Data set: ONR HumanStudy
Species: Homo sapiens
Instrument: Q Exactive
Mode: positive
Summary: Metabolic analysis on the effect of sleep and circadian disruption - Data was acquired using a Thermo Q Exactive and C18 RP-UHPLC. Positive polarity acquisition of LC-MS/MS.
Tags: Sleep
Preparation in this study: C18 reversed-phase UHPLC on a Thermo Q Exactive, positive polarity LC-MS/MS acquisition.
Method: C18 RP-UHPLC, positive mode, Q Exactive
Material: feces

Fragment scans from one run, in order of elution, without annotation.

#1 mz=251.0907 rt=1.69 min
+++, >20%: 191.0703; 192.0779; 194.0574; 195.1017; 208.0730; 209.0797; 219.0654; 220.0727; 223.0963; 236.0674
++, 5-20%: 104.1069; 153.0546; 163.0774; 177.0544; 180.0779; 185.0810; 193.0499; 193.0833; 195.0616; 207.0653; 221.0443; 224.0997

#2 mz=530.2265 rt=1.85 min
+++, >20%: 181.0498; 239.1062; 251.1245; 253.1052; 255.1048; 283.0956; 303.1270; 315.1214; 316.1250; 333.1323; 351.1434; 352.1532
++, 5-20%: 167.0723; 204.0804; 205.0876; 209.0994; 227.1086; 253.1441; 284.1030; 301.0769; 334.1412; 351.1040

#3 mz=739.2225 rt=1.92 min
+++, >20%: 301.0715; 461.1414; 462.1447
++, 5-20%: 205.0472; 234.0536; 303.0484; 431.1335
+, <5%: 455.1052

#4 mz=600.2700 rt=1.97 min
+++, >20%: 249.1115; 303.0850
++, 5-20%: 102.0912; 151.0388; 250.1149; 304.0882

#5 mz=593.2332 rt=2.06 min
+++, >20%: 205.0469; 285.1301; 349.1113; 431.1677; 593.2332
++, 5-20%: 123.0447; 447.1812
+, <5%: 73.9254; 111.1068; 139.0405; 167.0725; 181.0513; 189.0555; 204.0784; 233.0809; 323.1137; 331.1037; 381.1202; 393.1176; 395.1357; 432.1748

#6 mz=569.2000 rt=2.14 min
+++, >20%: 175.0365; 181.0495; 219.1015; 569.1996
++, 5-20%: 137.0609; 167.0704; 176.0426; 177.0571; 189.0936; 209.0808; 220.1081; 249.1159; 419.1769; 421.1559

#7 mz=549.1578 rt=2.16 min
+++, >20%: 549.1569
++, 5-20%: 166.0878; 181.0497; 205.0475
+, <5%: 85.0290; 107.0490; 151.0406; 153.0554; 167.0725; 175.0387; 182.0544; 189.0554; 193.9910; 206.0571; 208.0991; 209.0845; 232.0709; 247.8379; 249.1145; 263.0886; 365.0874; 437.3780

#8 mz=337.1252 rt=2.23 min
+++, >20%: 232.0703; 305.0985; 337.1301
++, 5-20%: 167.0705; 181.0499; 207.1043; 233.0738; 306.1079; 321.1358
+, <5%: 99.0449; 123.0818; 205.0889; 249.1505

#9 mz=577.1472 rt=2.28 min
+++, >20%: 167.0703; 173.0621; 181.0496; 235.0583; 287.0543; 417.1554; 577.1500
++, 5-20%: 123.0455; 137.0614; 149.0615; 151.0390; 156.0678; 161.0616; 167.0356; 193.0524; 204.0468; 205.0893; 233.0798; 279.0950; 288.0628; 387.1437; 425.0941

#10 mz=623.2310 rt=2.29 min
+++, >20%: 151.0410; 165.0561; 181.0494; 197.0838; 205.0476; 234.0864; 381.1224; 395.1387; 461.1853; 623.2287
++, 5-20%: 85.0289; 123.0445; 137.0611; 167.0717; 175.0388; 219.0651; 265.1073; 303.0868; 339.1452; 343.1071; 367.1748; 395.0930

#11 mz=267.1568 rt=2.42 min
+++, >20%: 249.1117; 267.1561
++, 5-20%: 99.0440; 159.0803; 187.0754; 250.1151
+, <5%: 129.0700; 131.0856; 161.0961; 189.0912; 204.0781; 219.1014; 231.1015; 249.1451

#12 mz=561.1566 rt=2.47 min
+++, >20%: 181.0496; 219.0631; 561.1552
++, 5-20%: 137.0614; 149.0616; 151.0407; 153.0567; 161.0609; 167.0703; 171.0312; 177.0570; 182.0553; 301.1065; 310.1235; 365.0914; 515.1700; 531.1456
+, <5%: 121.0660; 129.0195; 199.0625; 325.0954; 353.1117

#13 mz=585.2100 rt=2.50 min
+++, >20%: 137.0616; 151.0410; 161.0618; 167.0703; 179.0728; 181.0497; 193.0860; 249.1116; 267.1559; 285.1352; 585.2147
++, 5-20%: 163.0770; 177.0567; 189.0545; 211.0986; 213.0763; 250.1191; 286.1354; 323.1494; 357.1252; 389.1646; 447.3533

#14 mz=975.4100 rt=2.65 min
+++, >20%: 395.2047; 603.2051
++, 5-20%: 396.2093
+, <5%: 604.2138

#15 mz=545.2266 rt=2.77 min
+++, >20%: 181.0495
++, 5-20%: 182.0558; 199.0606
+, <5%: 155.0723; 165.0933

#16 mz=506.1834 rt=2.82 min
+++, >20%: 145.0860; 181.0495
++, 5-20%: 71.0500; 127.0755; 131.0720; 137.0597; 146.0898; 163.0754; 165.0932; 167.0725; 281.1010; 447.3530
+, <5%: 97.0294; 113.0607; 127.0400; 131.0508

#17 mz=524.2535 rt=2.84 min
+++, >20%: 107.0490; 131.0492; 137.0599; 163.0752; 169.0493; 181.0495; 184.0731
++, 5-20%: 108.0534; 149.0597; 155.0723; 164.0809; 199.0597; 207.1018; 209.0840; 221.1176; 327.1577; 343.1014; 447.3543
+, <5%: 138.0648; 151.0409; 167.0720; 213.1445

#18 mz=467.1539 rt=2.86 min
+++, >20%: 121.0302; 139.0411; 185.0843
++, 5-20%: 85.0293; 99.0454; 122.0331; 125.0612; 153.0558; 156.0792; 165.0912; 167.0722; 181.0527; 251.1299; 265.0768; 293.1392; 351.1468; 351.1852; 409.2317; 449.2624
+, <5%: 123.0439; 207.1028; 447.3561

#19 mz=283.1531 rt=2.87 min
+++, >20%: 99.0440; 101.0597; 191.1067; 205.1224; 223.1328; 231.1377; 247.1323; 249.1481; 265.1429; 283.1510
++, 5-20%: 93.0697; 95.0491; 95.0855; 97.0648; 107.0856; 109.0648; 121.0284; 137.0961; 145.1012; 171.1190; 173.0962; 266.1462

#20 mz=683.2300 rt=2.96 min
+++, >20%: 205.0470
++, 5-20%: 137.0614; 151.0764; 181.0511; 206.0531; 207.0672; 232.0717; 311.0855; 333.0666; 373.0092; 373.1664; 375.1823; 459.1658; 683.2352
+, <5%: 151.0407; 177.0567; 249.0744; 273.0749; 331.1574; 445.1523

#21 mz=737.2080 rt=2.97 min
+++, >20%: 333.0618; 427.1357
++, 5-20%: 311.0797; 333.0247; 334.0643; 428.1412
+, <5%: 181.0518; 230.0588

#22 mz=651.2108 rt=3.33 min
+++, >20%: 205.0507; 651.2040
++, 5-20%: 175.0381; 205.0301; 230.0588; 440.1511; 456.1480; 457.1483
+, <5%: 206.0530

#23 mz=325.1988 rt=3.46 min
+++, >20%: 93.0697; 95.0855; 99.0442; 107.0854; 121.0650; 123.0806; 139.0759; 163.1117; 325.1970
++, 5-20%: 81.0706; 83.0499; 95.0493; 97.0648; 109.0660; 109.1011; 111.0815; 119.0870; 121.1024; 125.0596; 135.0820; 137.0978; 165.0931

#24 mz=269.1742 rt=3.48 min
+++, >20%: 57.0344; 67.0545; 69.0701; 79.0551; 81.0699; 83.0857; 91.0542; 93.0699; 95.0855; 97.0657; 107.0856; 117.0713; 121.1012; 133.1030; 135.1169; 149.1326; 159.1169; 177.1276
++, 5-20%: 85.0656; 95.0501; 123.0818; 195.1409

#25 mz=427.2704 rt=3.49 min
+++, >20%: 427.2684
++, 5-20%: 59.0495; 71.0499; 81.0706; 83.0491; 85.0656; 93.0708; 95.0491; 95.0854; 97.0655; 99.0440; 107.0854; 109.0648; 121.1027; 123.0806; 125.0963; 127.0754; 135.0821; 149.0959; 153.0930; 165.0930; 183.1040

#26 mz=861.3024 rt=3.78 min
+++, >20%: 175.0366
++, 5-20%: 79.0551; 81.0336; 176.0422; 205.0474; 453.1524
+, <5%: 83.0499; 105.0712

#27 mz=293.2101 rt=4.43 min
+++, >20%: 67.0549; 71.0862; 81.0699; 93.0698; 95.0490; 95.0854; 99.0450; 99.0814; 107.0855; 109.1013; 119.0868; 121.1013; 123.0818; 125.0962; 133.1030; 135.1182; 149.0980; 151.1119; 163.1135; 177.1275; 177.1637; 275.1996

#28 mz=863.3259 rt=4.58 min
+++, >20%: 137.0597; 145.0283; 177.0545
++, 5-20%: 151.0752; 178.0577; 203.1064
+, <5%: 175.0752; 189.0906

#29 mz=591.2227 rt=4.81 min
+++, >20%: 137.0598; 175.0754; 189.0938; 203.1067; 205.0495; 247.0597
++, 5-20%: 125.0960; 138.0631; 151.0753; 161.0596; 163.0753; 171.0804; 189.1144; 227.1275; 248.0671
+, <5%: 95.0855; 204.1098; 327.1581

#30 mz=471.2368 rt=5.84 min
+++, >20%: 142.9386; 471.2363
+, <5%: 95.0490; 391.2790

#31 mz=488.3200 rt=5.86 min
+++, >20%: 233.1145
++, 5-20%: 89.0596; 133.0861; 195.1228; 234.1182; 391.3414

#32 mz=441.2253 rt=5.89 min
+++, >20%: 142.9386; 441.2255
++, 5-20%: 90.9766; 327.2320
+, <5%: 95.0861; 361.2768; 373.2390; 399.1974; 400.2053

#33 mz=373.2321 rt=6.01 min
+++, >20%: 90.9766; 327.2260; 328.2310
++, 5-20%: 158.9658
+, <5%: 150.0927

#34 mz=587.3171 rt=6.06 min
+++, >20%: 587.3194
++, 5-20%: 80.9482; 90.9774; 95.0866; 117.1190; 160.9174; 218.2510; 220.1554; 250.1815; 315.1934; 518.9443
+, <5%: 50.0502; 73.0987; 143.8543

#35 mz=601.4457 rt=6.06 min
+++, >20%: 317.1716; 318.1810; 319.1925; 601.4467
++, 5-20%: 90.9770; 111.0812; 319.1567; 345.2095
+, <5%: 89.0600; 179.0233; 221.1608

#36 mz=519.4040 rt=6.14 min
+++, >20%: 80.9486; 90.9774; 235.1305; 315.1959; 519.4026
++, 5-20%: 57.0706; 70.9805; 164.1508

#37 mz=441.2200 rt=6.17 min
+++, >20%: 90.9765; 327.2257; 328.2357; 373.2325
++, 5-20%: 59.0610; 158.9656; 374.2422
+, <5%: 71.0861; 370.4039

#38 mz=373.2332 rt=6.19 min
+++, >20%: 90.9766; 327.2265; 328.2298; 373.2350
++, 5-20%: 158.9654

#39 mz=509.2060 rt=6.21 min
+++, >20%: 90.9767; 327.2265; 328.2360; 373.2325
++, 5-20%: 89.0601; 139.8387; 158.9657; 374.2402; 380.0761; 452.8820; 469.3370
+, <5%: 79.9732; 80.0888; 282.1246; 386.8648; 423.1989

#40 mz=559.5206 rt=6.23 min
+++, >20%: 559.5167
++, 5-20%: 90.9771; 126.8437; 138.9193; 158.9652; 255.0604; 262.7204; 318.0014; 355.1783

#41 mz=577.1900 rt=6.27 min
+++, >20%: 90.9766; 327.2261; 373.2318
++, 5-20%: 110.8528; 147.0809; 180.8457; 328.2337; 340.3554; 346.8237; 374.2412

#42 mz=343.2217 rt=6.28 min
+++, >20%: 107.9680; 343.2214
++, 5-20%: 89.0603; 90.9774; 299.1991

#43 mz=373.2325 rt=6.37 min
+++, >20%: 90.9766; 327.2265; 328.2358; 373.2361

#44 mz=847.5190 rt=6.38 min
+++, >20%: 519.2622; 520.2644
++, 5-20%: 90.9773; 327.2306; 373.2381

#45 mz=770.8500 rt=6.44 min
+++, >20%: 90.9766; 158.9638; 184.0764; 226.9515
++, 5-20%: 86.0969; 94.0277; 243.7730; 263.2032; 281.8586; 304.9315; 362.9315; 617.8882
+, <5%: 88.9527

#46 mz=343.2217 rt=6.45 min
+++, >20%: 90.9767; 107.9671; 343.2217
++, 5-20%: 105.0344; 299.2005
+, <5%: 89.0601; 103.9855; 128.9161; 128.9917; 133.0876; 161.1118; 292.8486

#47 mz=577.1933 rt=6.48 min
+++, >20%: 90.9765; 327.2268; 373.2320
++, 5-20%: 101.0715; 158.9650; 208.8750; 219.2164; 259.9545; 328.2340; 374.2436; 546.6127; 549.8884

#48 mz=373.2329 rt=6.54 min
+++, >20%: 90.9766; 327.2261; 328.2354
++, 5-20%: 327.1916; 373.2369

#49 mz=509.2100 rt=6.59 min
+++, >20%: 90.9766; 327.2262; 328.2365; 373.2330; 374.2416
++, 5-20%: 158.9650; 469.3858; 488.3214

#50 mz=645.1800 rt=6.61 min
+++, >20%: 90.9767; 327.2267; 373.2324; 374.2433
++, 5-20%: 172.8315; 174.9761; 275.3417; 295.1927; 328.2320; 393.2223; 412.9104; 441.2250; 512.2458; 635.3418

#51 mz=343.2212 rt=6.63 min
+++, >20%: 299.2001; 343.2217
++, 5-20%: 90.9775; 107.9676
+, <5%: 89.0606; 122.1039; 123.0729; 171.0081; 295.1538

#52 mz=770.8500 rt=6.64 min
+++, >20%: 90.9766; 158.9640; 226.9513; 362.9330
++, 5-20%: 184.0758; 294.9428; 591.6256
+, <5%: 111.9258; 223.0220; 230.0432; 430.9162; 531.3286; 758.3784

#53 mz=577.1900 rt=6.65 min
+++, >20%: 90.9766; 327.2262; 373.2328; 374.2440
++, 5-20%: 101.0208; 158.9654; 233.8459; 268.2553; 272.9770; 328.2319
+, <5%: 268.2220

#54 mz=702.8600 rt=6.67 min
+++, >20%: 90.9766; 158.9640; 226.9514
++, 5-20%: 294.9423

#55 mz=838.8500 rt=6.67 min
+++, >20%: 90.9766; 158.9642; 226.9517
++, 5-20%: 73.0291; 117.9521; 294.9410; 327.2274; 362.9299; 628.5171
+, <5%: 60.0831; 189.0701

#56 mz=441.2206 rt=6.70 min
+++, >20%: 90.9766; 327.2261; 328.2359; 373.2326; 374.2441
++, 5-20%: 59.0612

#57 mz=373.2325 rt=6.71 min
+++, >20%: 90.9766; 327.2261; 328.2303
++, 5-20%: 373.2363

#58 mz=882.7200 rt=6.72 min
+++, >20%: 73.0650
++, 5-20%: 55.0550; 145.1241

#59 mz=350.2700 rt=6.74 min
+++, >20%: 304.2601; 350.2667
++, 5-20%: 90.9771; 147.0040; 265.1221; 273.3312; 305.2663; 309.1830; 311.1281; 339.0075
+, <5%: 70.9270; 89.0602; 236.0964; 236.1272; 282.9209

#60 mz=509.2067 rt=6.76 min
+++, >20%: 90.9765; 327.2259; 328.2297; 373.2320; 374.2418
++, 5-20%: 73.0289
+, <5%: 238.9527; 469.3808

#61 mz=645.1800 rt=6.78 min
+++, >20%: 90.9766; 327.2252; 373.2329
++, 5-20%: 57.0704; 146.0385; 164.9216; 177.0519; 328.2344; 374.2402; 584.6044; 635.2469

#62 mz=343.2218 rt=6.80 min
+++, >20%: 343.2217
++, 5-20%: 90.9774; 107.9680; 299.1997
+, <5%: 58.0609; 107.9610

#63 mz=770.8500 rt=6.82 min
+++, >20%: 90.9765; 158.9640; 226.9513
++, 5-20%: 184.0759; 294.9431; 362.9329
